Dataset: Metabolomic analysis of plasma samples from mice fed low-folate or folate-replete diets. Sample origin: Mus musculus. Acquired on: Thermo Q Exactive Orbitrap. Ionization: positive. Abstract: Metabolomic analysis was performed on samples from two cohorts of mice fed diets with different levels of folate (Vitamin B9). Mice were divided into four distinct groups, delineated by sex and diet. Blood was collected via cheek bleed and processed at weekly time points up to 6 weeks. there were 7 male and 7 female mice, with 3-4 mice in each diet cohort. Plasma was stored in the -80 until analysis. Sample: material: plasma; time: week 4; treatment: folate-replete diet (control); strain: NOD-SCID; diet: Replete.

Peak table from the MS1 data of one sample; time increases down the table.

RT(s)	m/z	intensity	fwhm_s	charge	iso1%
8	212.178	1.2e5	16	-	-
13	87.092	1.4e5	7	-	-
14	151.098	4.1e5	6	-	-
14	111.092	3.1e5	7	-	-
14	153.114	3.1e5	9	-	-
14	137.082	2.8e5	6	-	-
18	117.091	5.4e5	21	-	-
33	118.086	6.4e5	28	-	-
35	85.076	1.0e6	7	-	-
35	114.091	7.0e5	21	-	-
35	151.098	4.0e5	6	-	-
35	103.087	3.4e5	9	-	-
35	172.072	3.0e5	6	-	-
35	153.114	2.5e5	11	-	-
35	128.082	2.4e5	7	-	-
35	128.118	1.3e5	10	-	-
35	138.103	1.3e5	7	-	-
35	178.109	8.6e4	12	-	-
39	95.060	9.8e5	40	-	-
46	103.087	4.3e5	5	-	-
46	119.082	1.2e5	7	-	-
48	212.179	1.0e5	19	-	-
53	118.086	6.3e5	23	-	-
55	151.098	2.2e5	7	-	-
57	112.087	1.0e6	7	-	-
57	117.091	5.6e5	13	-	-
57	103.087	3.4e5	6	-	-
57	153.114	1.4e5	12	-	-
67	212.014	1.4e5	30	-	-
70	111.092	1.0e5	17	-	-
73	85.076	6.5e5	9	-	-
73	145.986	2.9e5	89	-	-
74	147.984	1.2e5	79	-	-
74	211.181	9.4e4	35	-	-
75	199.217	8.0e4	43	-	-
79	85.076	1.0e6	5	-	-
79	112.087	9.2e5	9	-	-
79	103.087	3.9e5	5	-	-
81	237.911	1.4e5	73	-	-
83	95.060	9.8e5	31	-	-
84	112.087	8.5e5	12	-	-
86	118.086	7.3e5	34	-	-
86	233.915	7.0e5	83	-	-
87	212.015	1.3e5	11	-	-
91	599.503	7.4e5	6	1	44
91	235.913	6.9e5	87	-	-
91	576.498	4.6e5	12	1	40
91	788.571	3.9e5	6	-	-
91	625.518	3.1e5	9	-	-
91	575.504	3.1e5	5	-	-
91	884.543	2.0e5	5	-	-
91	578.514	2.0e5	5	-	-
91	559.472	1.8e5	6	-	-
92	876.557	5.9e5	7	-	-
92	98.373	3.8e5	9	-	-
92	100.265	3.8e5	7	-	-
92	859.531	3.0e5	5	-	-
92	603.534	2.7e5	5	-	-
92	100.377	2.2e5	7	-	-
92	98.485	2.2e5	7	-	-
92	89.393	1.4e5	5	-	-
93	430.380	8.1e5	21	-	-
93	674.285	7.6e5	9	-	-
93	585.426	7.1e5	9	2	65
93	760.051	6.8e5	8	-	-
93	89.953	5.8e5	5	-	-
93	676.302	3.8e5	8	-	-
93	86.726	3.3e5	13	-	-
93	551.409	3.1e5	6	-	-
94	878.568	6.9e5	12	1	46
94	654.331	6.4e5	6	-	-
94	782.085	6.2e5	7	-	-
94	371.101	2.9e5	8	-	-
94	741.525	2.8e5	9	-	-
94	100.264	1.7e5	8	-	-
96	856.579	1.0e6	14	1	48
96	89.728	1.0e6	13	-	-
96	858.597	9.5e5	14	-	-
96	828.551	8.4e5	16	-	-
96	766.537	6.4e5	15	1	56
96	84.060	5.6e5	7	-	-
96	794.566	5.4e5	15	1	61
96	658.291	5.3e5	9	-	-
96	747.572	5.3e5	15	-	-
96	92.620	5.2e5	10	-	-
96	556.405	4.3e5	10	-	-
96	431.384	3.8e5	12	-	-
96	737.519	3.5e5	7	-	-
96	790.536	3.4e5	6	-	-
96	742.538	3.3e5	10	-	-
96	779.540	3.3e5	10	-	-
96	964.710	2.9e5	10	-	-
96	201.641	2.8e5	10	-	-
96	637.304	2.6e5	7	-	-
97	92.508	1.0e6	12	-	-
97	92.844	9.9e5	16	-	-
97	226.180	9.4e5	15	-	-
97	89.953	8.7e5	9	-	-
97	790.573	8.3e5	14	1	56
97	829.554	7.3e5	13	-	-
97	86.727	5.8e5	14	-	-
97	491.374	5.7e5	10	2	50
97	818.567	4.8e5	14	1	55
97	805.618	4.6e5	9	-	-
97	92.731	4.4e5	24	-	-
97	90.289	3.2e5	6	-	-
97	195.641	2.9e5	14	-	-
97	92.284	2.7e5	10	-	-
97	846.601	2.6e5	8	-	-
97	189.892	2.6e5	9	-	-
98	862.625	5.2e5	9	-	-
98	758.018	4.7e5	15	-	-
98	748.525	4.6e5	13	-	-
98	684.201	3.2e5	9	-	-
99	838.625	9.8e5	22	1	61
99	818.603	9.6e5	16	-	-
99	754.536	5.9e5	15	1	68
99	87.622	4.2e5	25	-	-
99	354.336	4.0e5	7	-	-
99	87.173	3.8e5	16	-	-
100	782.492	9.6e5	14	-	-
100	792.551	7.0e5	23	-	-
100	822.595	6.0e5	16	-	-
100	820.619	5.4e5	33	-	-
101	746.567	9.4e5	15	-	-
101	392.254	6.5e5	18	-	-
101	778.536	5.6e5	14	-	-
101	223.064	4.8e5	10	-	-
101	675.542	3.7e5	16	-	-
101	84.506	3.7e5	34	-	-
101	89.840	3.5e5	23	-	-
101	198.185	3.0e5	11	-	-
101	87.285	2.9e5	13	-	-
101	90.401	2.8e5	14	-	-
101	78.174	2.8e5	10	-	-
102	338.341	1.0e6	14	-	-
102	265.252	9.0e5	14	-	-
102	329.005	8.6e5	13	-	-
102	689.557	6.8e5	14	-	-
102	767.575	6.6e5	16	-	-
102	769.555	6.4e5	15	-	-
102	277.216	6.3e5	11	-	-
102	355.284	6.1e5	10	-	-
102	117.070	5.5e5	20	-	-
102	299.257	5.2e5	13	-	-
102	281.247	4.8e5	11	-	-
102	189.641	4.3e5	17	-	-
102	84.618	3.9e5	13	-	-
102	337.273	3.6e5	21	-	-
102	84.731	3.1e5	10	-	-
104	563.551	9.8e5	10	-	-
104	746.603	7.5e5	20	-	-
104	771.571	6.9e5	16	-	-
104	744.588	6.9e5	17	1	54
104	305.247	6.3e5	13	-	-
104	303.231	6.0e5	14	-	-
104	284.294	5.9e5	16	-	-
104	90.290	5.7e5	14	-	-
104	297.242	5.2e5	13	-	-
104	336.326	4.5e5	11	-	-
105	254.247	1.0e6	8	-	-
105	85.076	8.2e5	5	-	-
105	321.242	8.1e5	18	-	-
105	278.248	8.1e5	17	-	-
105	287.236	6.6e5	16	-	-
105	299.139	6.1e5	13	-	-
105	311.179	5.8e5	11	-	-
105	245.226	5.3e5	14	-	-
105	415.211	4.9e5	14	-	-
105	236.222	4.6e5	10	-	-
105	421.317	4.3e5	11	-	-
105	209.153	3.3e5	23	-	-
105	103.955	2.8e5	8	-	-
106	327.008	1.0e6	11	-	-
106	731.604	5.6e5	32	1	53
106	221.154	5.3e5	6	-	-
106	98.984	4.1e5	26	-	-
107	596.416	4.9e5	8	-	-
107	316.177	4.1e5	9	-	-
107	550.328	3.8e5	20	-	-
107	759.125	3.6e5	20	-	-
108	566.322	9.5e5	15	-	-
108	453.368	9.1e5	13	-	-
108	171.138	9.0e5	13	-	-
108	506.362	7.5e5	14	-	-
108	277.200	4.9e5	15	-	-
108	189.148	4.7e5	13	-	-
108	319.226	3.6e5	8	-	-
108	179.143	2.8e5	7	-	-
108	90.288	2.2e5	18	-	-
109	536.371	6.2e5	26	-	-
109	507.362	4.1e5	11	-	-
109	118.065	4.0e5	30	-	-
109	249.185	4.0e5	22	-	-
109	87.622	3.9e5	24	-	-
109	86.095	3.7e5	21	-	-
109	524.690	3.4e5	17	-	-
110	483.327	1.0e6	21	-	-
110	479.296	8.8e5	20	-	-
110	455.296	7.2e5	22	-	-
110	123.080	4.5e5	20	-	-
110	598.431	4.3e5	24	-	-
110	821.622	3.9e5	22	-	-
112	80.049	8.1e5	8	-	-
112	508.376	7.2e5	23	-	-
112	480.344	5.7e5	20	-	-
112	130.084	5.6e5	25	-	-
112	481.312	5.6e5	14	-	-
112	520.276	4.6e5	11	-	-
112	282.132	4.0e5	18	-	-
113	992.674	1.0e6	20	-	-
113	253.143	9.5e5	10	-	-
113	496.630	8.7e5	9	-	-
113	104.105	7.6e5	21	-	-
113	192.138	6.9e5	10	-	-
113	101.096	5.9e5	8	-	-
113	401.345	5.1e5	15	-	-
113	503.330	4.8e5	21	-	-
113	211.169	2.8e5	10	-	-
113	130.587	2.6e5	10	-	-
114	158.154	8.3e5	15	-	-
114	372.310	7.9e5	21	-	-
114	97.101	7.2e5	9	-	-
114	239.128	6.2e5	13	-	-
114	166.063	4.6e5	22	-	-
114	135.117	3.4e5	17	-	-
115	496.052	8.8e5	15	-	-
115	398.326	7.5e5	22	-	-
115	520.029	6.7e5	13	-	-
115	265.180	6.3e5	20	-	-
115	84.620	6.2e5	8	-	-
115	71.072	5.9e5	15	-	-
115	770.568	4.1e5	9	-	-
115	172.169	4.0e5	8	-	-
115	398.274	3.7e5	7	-	-
115	258.110	3.6e5	16	-	-
116	480.309	9.7e5	25	-	-
116	254.211	9.1e5	10	-	-
116	163.133	8.8e5	8	-	-
116	124.083	6.7e5	21	-	-
116	104.107	5.7e5	20	-	-
116	500.304	4.8e5	13	-	-
116	464.282	4.5e5	10	-	-
116	520.661	4.4e5	9	-	-
116	448.342	3.9e5	8	-	-
117	149.060	7.0e5	7	-	-
117	272.222	6.9e5	8	-	-
117	496.637	6.3e5	22	-	-
117	812.670	3.9e5	9	-	-
119	279.159	3.5e5	10	-	-
119	181.086	3.4e5	10	-	-
120	184.069	7.3e5	7	-	-
120	233.102	5.9e5	6	-	-
120	240.196	3.9e5	5	-	-
120	993.677	3.9e5	9	-	-
120	153.127	3.2e5	8	-	-
120	109.101	3.2e5	27	-	-
121	476.306	6.1e5	12	-	-
121	540.366	5.7e5	29	-	-
121	90.177	5.3e5	17	-	-
121	237.169	4.2e5	7	-	-
121	496.039	2.7e5	10	-	-
121	133.101	2.1e5	9	-	-
122	432.280	8.2e5	9	-	-
122	216.196	6.7e5	15	-	-
122	223.169	3.6e5	15	-	-
122	183.102	3.2e5	5	-	-
123	368.279	5.7e5	10	-	-
123	227.164	5.4e5	6	-	-
123	270.103	5.2e5	21	-	-
123	328.248	3.4e5	9	-	-
123	240.232	2.0e5	8	-	-
124	163.148	9.5e5	8	-	-
124	181.159	6.6e5	8	-	-
124	323.206	6.4e5	8	-	-
124	506.356	5.8e5	8	-	-
124	344.279	5.1e5	10	-	-
124	173.133	3.4e5	6	-	-
124	138.128	3.3e5	6	-	-
124	340.248	3.2e5	13	-	-
124	191.143	3.1e5	9	-	-
125	357.278	8.7e5	9	1	33
125	410.326	8.2e5	9	-	-
125	327.201	7.0e5	9	-	-
125	513.338	6.0e5	13	-	-
125	209.154	4.3e5	6	-	-
125	245.175	4.3e5	6	-	-
125	211.144	4.1e5	8	-	-
125	124.112	3.5e5	6	-	-
125	628.536	2.8e5	6	-	-
127	157.083	9.4e5	6	-	-
127	107.070	9.2e5	7	-	-
127	593.333	4.4e5	7	-	-
127	913.462	3.8e5	9	-	-
127	342.263	3.5e5	12	-	-
127	299.139	3.1e5	13	-	-
128	158.118	8.9e5	8	-	-
128	83.060	8.9e5	8	-	-
128	498.289	5.2e5	8	-	-
129	380.255	9.1e5	10	-	-
129	316.248	6.8e5	8	-	-
129	214.144	6.2e5	5	-	-
129	534.295	3.2e5	9	-	-
129	504.340	3.1e5	12	-	-
130	184.170	9.9e5	14	-	-
130	106.086	6.1e5	10	-	-
130	192.160	6.1e5	8	-	-
130	166.159	5.5e5	5	-	-
130	290.232	5.1e5	6	-	-
130	128.107	5.0e5	6	-	-
130	338.232	4.8e5	8	-	-
130	180.102	4.5e5	6	-	-
130	123.117	4.1e5	9	-	-
130	240.159	3.4e5	7	-	-
130	382.271	2.7e5	10	-	-
130	202.144	2.4e5	9	-	-
130	151.112	2.0e5	24	-	-
130	209.117	1.9e5	13	-	-
130	149.096	1.8e5	5	-	-
131	274.183	9.9e5	7	-	-
131	202.107	7.4e5	5	-	-
131	158.081	6.9e5	10	-	-
131	373.273	6.5e5	6	-	-
131	911.476	6.5e5	7	2	79
131	242.175	5.7e5	3	-	-
131	358.259	5.0e5	9	-	-
131	355.263	4.8e5	6	-	-
131	336.217	3.4e5	6	-	-
131	231.170	3.1e5	16	-	-
131	758.638	3.0e5	29	-	-
131	167.107	2.9e5	12	-	-
131	92.601	2.4e5	5	-	-
131	91.970	2.2e5	14	-	-
131	823.957	2.1e5	14	2	104
131	92.044	1.9e5	16	-	-
132	176.092	1.0e6	9	-	-
132	172.097	8.5e5	22	-	-
132	286.201	7.5e5	7	-	-
132	84.044	6.8e5	9	-	-
132	92.008	5.9e5	13	-	-
132	91.971	4.6e5	15	-	-
132	92.046	4.4e5	15	-	-
132	412.209	3.5e5	5	-	-
132	770.566	2.8e5	8	-	-
132	574.316	2.8e5	10	-	-
132	885.366	2.7e5	9	-	-
132	186.112	2.4e5	12	-	-
132	812.670	2.3e5	7	-	-
132	736.575	2.3e5	7	-	-
132	171.076	2.0e5	14	-	-
132	92.676	1.9e5	7	-	-
134	189.113	6.7e5	15	-	-
134	733.556	3.2e5	13	-	-
134	380.173	1.6e5	9	-	-
135	208.097	7.0e5	22	-	-
135	168.066	6.2e5	12	-	-
135	836.410	3.2e5	3	-	-
135	621.063	2.6e5	8	-	-
135	689.557	2.2e5	26	-	-
135	506.362	2.0e5	7	-	-
135	90.290	1.4e5	26	-	-
136	166.086	5.9e5	26	-	-
136	828.549	2.6e5	61	-	-
136	212.104	2.3e5	7	-	-
136	213.113	1.7e5	32	-	-
136	272.150	1.5e5	19	-	-
136	796.617	1.3e5	37	-	-
137	120.081	1.0e6	26	-	-
137	835.073	9.5e5	23	3	163
137	184.060	2.5e5	11	-	-
137	842.736	2.3e5	15	-	-
137	162.091	2.1e5	21	-	-
138	836.076	6.6e5	23	-	-
138	212.149	5.6e5	13	-	-
138	176.128	5.5e5	12	-	-
138	84.508	5.0e5	15	-	-
138	279.134	4.7e5	21	-	-
138	92.639	1.8e5	8	-	-
138	92.676	1.4e5	18	-	-
139	194.085	3.6e5	19	-	-
139	212.105	3.3e5	27	-	-
139	840.398	2.8e5	6	-	-
139	136.022	1.8e5	42	-	-
139	92.083	1.8e5	13	-	-
139	87.286	1.6e5	7	-	-
139	218.085	1.3e5	16	-	-
139	793.591	1.1e5	9	-	-
141	251.150	4.6e5	20	-	-
141	829.553	2.2e5	16	-	-
141	769.590	1.3e5	18	-	-
141	144.985	1.1e5	6	-	-
142	248.170	3.8e5	20	-	-
142	147.984	1.3e5	40	-	-
143	835.743	9.3e5	27	-	-
143	843.070	2.1e5	15	-	-
143	144.066	1.3e5	5	-	-
143	208.108	1.3e5	101	-	-
143	298.347	1.2e5	20	-	-
143	98.984	1.1e5	8	-	-
143	124.076	9.9e4	7	-	-
